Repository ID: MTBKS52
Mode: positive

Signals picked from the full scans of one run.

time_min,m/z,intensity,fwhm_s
4.56,279.156,9.8e1,4
4.58,757.135,2.3e2,4
4.58,609.135,8.9e1,3
4.63,339.052,4.9e2,3
4.65,503.153,9.8e2,3
4.65,311.112,2.9e2,3
4.65,341.121,2.7e2,3
4.65,323.109,2.3e2,3
4.65,669.112,1.6e2,3
4.65,520.161,1.2e2,3
4.65,358.122,9.5e1,3
4.66,757.131,7.2e2,3
4.66,593.104,1.9e2,4
4.66,538.191,1.8e2,3
4.68,787.139,2.1e2,4
4.68,147.044,1.4e2,3
4.69,331.137,2.0e2,2
4.72,464.093,2.1e2,3
4.73,449.078,3.3e2,4
4.76,479.090,1.3e2,3
4.78,321.045,2.8e2,4
4.81,595.123,1.1e2,26
4.85,802.160,4.3e3,3
4.85,177.051,1.1e2,5
4.86,741.137,6.4e3,3
4.86,1541.267,8.3e1,4
4.87,772.150,5.5e3,4
4.87,493.098,8.0e2,3
4.87,331.062,8.0e2,3
4.87,332.069,1.8e2,4
4.88,825.059,1.0e2,4
4.88,793.128,9.5e1,4
4.88,824.061,9.2e1,3
4.90,385.110,1.1e2,4
4.91,655.133,5.8e2,3
4.91,347.058,1.7e2,4
4.94,207.061,9.2e1,4
4.95,515.117,4.4e2,3
4.96,567.127,9.7e1,2
5.03,639.139,2.4e3,4
5.03,569.265,9.4e1,4
5.05,655.130,1.1e2,3
5.06,609.136,1.9e2,3
5.09,577.110,8.7e2,3
5.09,509.098,9.6e1,4
5.11,447.156,1.7e2,3
5.12,625.126,5.7e2,3
5.12,741.140,9.9e2,3
5.15,801.153,2.7e2,3
5.17,771.146,8.9e2,3
5.18,639.151,8.4e1,3
5.22,158.960,9.8e1,14
5.23,353.066,5.8e2,6
5.26,859.117,7.0e2,3
5.29,494.092,2.1e3,3
5.29,985.171,1.6e3,3
5.29,495.106,6.6e2,4
5.29,1038.079,1.2e2,4
5.29,331.064,1.2e2,3
5.30,492.095,1.5e2,5
5.31,829.111,1.4e2,5
5.33,463.092,3.6e2,3
5.33,214.174,2.0e2,3
5.34,507.078,1.8e2,3
5.47,659.148,1.3e2,4
5.49,744.150,1.5e2,3
5.51,493.098,7.6e2,4
5.51,331.063,8.9e1,4
5.52,745.135,2.8e2,4
5.53,719.156,1.5e3,4
5.53,689.149,9.7e2,4
5.53,515.117,4.7e2,3
5.53,754.199,2.3e2,4
5.53,759.144,1.3e2,4
5.57,557.118,1.1e2,3
5.63,659.142,2.2e2,4
5.65,599.261,8.9e1,2
5.67,801.155,7.2e2,3
5.69,567.130,1.4e2,4
5.72,689.152,1.1e3,4
5.74,771.146,1.3e2,4
5.78,411.013,4.4e2,4
5.80,579.093,2.1e2,3
5.83,557.124,5.3e2,3
5.93,1461.603,6.0e2,5
6.05,699.135,1.4e2,4
6.07,659.147,1.1e2,4
6.14,689.150,2.0e2,5
6.22,557.129,1.1e2,6
6.23,557.117,1.2e2,5
6.28,689.153,1.1e2,4
6.35,669.125,8.5e1,4
6.39,873.105,1.9e2,4
6.39,778.169,1.0e2,5
6.40,761.165,3.3e3,4
6.40,557.122,1.4e3,4
6.40,796.196,7.4e2,4
6.40,801.154,4.4e2,4
6.40,873.097,1.6e2,4
6.40,1579.316,1.6e2,3
6.41,824.224,1.4e2,4
6.41,764.181,1.2e2,3
6.41,810.204,9.7e1,4
6.41,556.113,8.7e1,4
6.42,547.245,9.6e1,4
6.47,729.142,9.6e1,4
6.97,158.961,1.3e2,166
7.00,599.260,1.2e2,4
7.07,331.061,7.3e2,5
7.07,332.069,1.7e2,4
7.10,527.117,4.5e2,5
7.15,352.201,1.9e2,4
7.15,275.183,9.7e2,3
7.15,710.308,8.6e2,4
7.15,195.133,2.9e2,6
7.15,364.114,2.0e2,5
7.15,681.363,1.9e2,5
7.15,715.319,1.3e2,3
7.15,679.382,1.2e2,3
7.15,505.315,1.1e2,4
7.16,351.192,7.5e2,4
7.16,293.196,6.9e2,5
7.16,713.317,3.0e2,5
7.16,276.192,2.8e2,4
7.16,383.129,1.4e2,5
7.16,149.132,1.2e2,4
7.17,266.049,8.4e1,4
7.30,527.115,2.7e2,5
7.51,165.127,1.2e2,5
7.51,147.118,8.3e1,6
7.58,685.392,2.4e2,5
7.59,353.207,8.2e2,5
7.59,715.345,7.2e2,5
7.59,716.347,2.4e2,5
7.59,354.217,2.0e2,5
7.59,149.132,1.9e2,5
7.59,385.146,1.4e2,6
7.59,213.145,1.3e2,5
7.59,278.209,1.2e2,5
7.59,277.202,5.0e2,5
7.59,683.416,1.7e2,5
7.59,507.329,1.5e2,4
7.59,307.074,1.2e2,6
7.59,159.116,8.8e1,6
7.59,177.126,8.4e1,6
7.60,714.341,9.5e2,5
7.60,295.210,7.4e2,5
7.60,195.132,4.4e2,5
7.60,719.343,1.7e2,3
7.60,387.142,1.2e2,6
7.60,177.123,9.5e1,4
7.61,366.128,1.0e2,6
7.68,179.135,5.3e2,4
7.68,162.135,8.3e1,4
7.69,279.078,1.2e2,5
7.69,485.210,1.1e2,4
7.70,483.205,2.5e2,4
7.70,197.148,1.8e2,6
7.70,269.073,1.5e2,6
7.70,180.145,1.2e2,4
7.70,482.199,4.8e2,5
7.70,161.128,4.2e2,5
7.70,453.246,1.2e2,5
7.70,279.082,1.2e2,7
7.70,238.059,1.2e2,6
7.93,257.219,1.0e2,5
7.94,301.239,1.7e2,6
7.94,607.261,1.6e2,6
7.95,549.263,7.1e2,5
7.95,638.188,1.8e2,6
7.95,531.255,1.4e2,7
7.95,639.200,1.3e2,7
7.95,283.231,9.6e1,5
7.97,567.274,3.3e2,7
8.16,158.962,1.2e2,7
8.38,158.960,1.2e2,28
8.83,158.961,1.2e2,61
9.11,418.195,1.7e2,6
9.12,466.189,1.5e2,5
9.12,433.209,1.2e2,5
9.12,432.211,3.3e2,9
9.12,404.182,3.0e2,7
9.12,105.074,2.3e2,7
9.12,795.265,1.8e2,6
9.12,790.312,1.7e2,6
9.12,474.217,1.7e2,7
9.12,121.068,1.5e2,6
9.12,267.111,1.4e2,7
9.13,387.151,1.6e3,6
9.13,409.136,3.5e2,8
9.81,158.962,1.1e2,61
9.89,183.078,1.1e2,6
10.09,460.239,1.5e2,7
10.09,415.187,1.4e2,6
10.17,337.220,1.6e2,11
10.18,346.276,8.3e1,10
10.31,261.209,1.3e2,4
10.31,677.314,9.2e1,7
10.32,353.247,6.5e2,6
10.32,659.313,2.7e2,6
